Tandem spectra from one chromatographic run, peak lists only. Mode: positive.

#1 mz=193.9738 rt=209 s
54.035 (2), 56.965 (7), 58.066 (27), 72.081 (4), 107.049 (18), 135.044 (100), 136.070 (2), 152.947 (2), 170.957 (2), 174.007 (2)

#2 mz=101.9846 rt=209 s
56.966 (100), 70.013 (14), 79.018 (51), 88.024 (23), 97.029 (1)

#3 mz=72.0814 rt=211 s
53.039 (2), 55.019 (2), 55.055 (48), 56.050 (2), 57.058 (17), 72.081 (100)

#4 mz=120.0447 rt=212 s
58.066 (5), 92.050 (11), 97.008 (21), 102.092 (100), 120.045 (12)

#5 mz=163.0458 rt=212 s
80.946 (24), 84.960 (9), 98.956 (7), 105.034 (5), 116.966 (41), 122.019 (6), 138.034 (7), 139.982 (67), 140.030 (100), 163.046 (44)

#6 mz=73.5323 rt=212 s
53.705 (7), 55.055 (7), 56.050 (100), 56.058 (21), 57.034 (29), 58.458 (7), 65.009 (7), 71.030 (10)

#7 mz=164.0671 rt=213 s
56.966 (4), 82.014 (19), 100.025 (100), 116.966 (10), 117.966 (7), 118.035 (25), 123.040 (10), 140.029 (3), 140.982 (12), 141.025 (43)

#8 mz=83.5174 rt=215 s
55.055 (72), 56.050 (100), 60.958 (23)

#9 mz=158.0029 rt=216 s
56.965 (5), 60.987 (2), 78.998 (22), 97.008 (64), 106.992 (54), 120.024 (5), 125.003 (100), 130.008 (9), 148.018 (8), 158.002 (3)

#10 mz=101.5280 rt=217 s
56.965 (100), 61.008 (2), 70.013 (18), 79.018 (54), 88.024 (16)

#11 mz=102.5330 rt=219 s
56.966 (100), 70.013 (11), 79.018 (43), 88.024 (21)

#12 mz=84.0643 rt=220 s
55.055 (3), 56.050 (100), 57.071 (4), 60.958 (3), 67.055 (4), 69.021 (3)

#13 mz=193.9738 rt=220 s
56.966 (1), 58.066 (27), 59.074 (1), 107.049 (19), 135.044 (100), 170.958 (2)

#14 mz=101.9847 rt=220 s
56.965 (100), 70.013 (14), 79.018 (48), 88.024 (22)

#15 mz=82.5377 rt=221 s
55.055 (54), 56.965 (100), 66.051 (12), 71.030 (66)

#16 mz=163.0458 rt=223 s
80.946 (19), 84.960 (7), 98.956 (6), 105.034 (4), 116.966 (34), 122.019 (6), 138.034 (7), 139.982 (59), 140.030 (100), 163.046 (52)

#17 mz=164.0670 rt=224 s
56.965 (10), 82.014 (19), 100.025 (100), 116.966 (3), 117.966 (10), 118.035 (23), 123.040 (13), 140.030 (4), 140.983 (12), 141.025 (44)

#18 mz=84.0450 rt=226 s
56.050 (23), 60.959 (1), 67.055 (1), 84.045 (100)

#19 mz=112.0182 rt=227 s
56.965 (68), 61.040 (22), 68.008 (46), 70.066 (6), 70.942 (7), 71.045 (13), 77.013 (84), 86.018 (31), 89.002 (100), 98.008 (42)

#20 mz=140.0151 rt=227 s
56.966 (26), 57.935 (1), 58.968 (1), 67.990 (1), 74.097 (100), 80.945 (3), 114.089 (9), 116.965 (14), 116.972 (6)

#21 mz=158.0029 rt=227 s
56.966 (4), 78.998 (26), 97.008 (69), 106.992 (54), 112.076 (2), 120.024 (5), 125.003 (100), 130.008 (8), 148.018 (11), 158.003 (3)

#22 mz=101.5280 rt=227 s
56.965 (100), 61.008 (1), 70.013 (17), 79.018 (54), 88.024 (17)

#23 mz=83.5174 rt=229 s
56.050 (100), 59.789 (13), 72.195 (15), 73.028 (13)

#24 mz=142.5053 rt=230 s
56.943 (2), 60.958 (18), 60.987 (4), 72.938 (3), 78.997 (13), 97.008 (33), 102.013 (13), 113.964 (8), 120.024 (100), 138.034 (3)

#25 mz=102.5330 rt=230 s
56.965 (100), 70.013 (14), 79.018 (42), 88.023 (24)

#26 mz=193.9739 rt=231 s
56.966 (2), 58.066 (25), 107.049 (19), 135.044 (100), 176.071 (1)

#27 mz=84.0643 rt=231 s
56.050 (100), 57.070 (5)

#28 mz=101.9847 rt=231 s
56.965 (100), 70.013 (11), 79.018 (56), 88.024 (22)

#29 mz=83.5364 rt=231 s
56.050 (100), 72.946 (16)

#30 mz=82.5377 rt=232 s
55.055 (42), 56.966 (100), 71.030 (71), 72.060 (25), 80.058 (18)

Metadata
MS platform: Q Exactive Plus
Run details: state: PA; method: C18 reverse phase, positive mode, Q Exactive Plus; setting: city: Hummelstown; extract: methanol/dichloromethane/ethyl acetate/acetonitrile 1:1:1:1; material: backyard soil
Data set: Universtiy of Oklahoma USA soils 2019
Keywords: soil, citizen science
Accession: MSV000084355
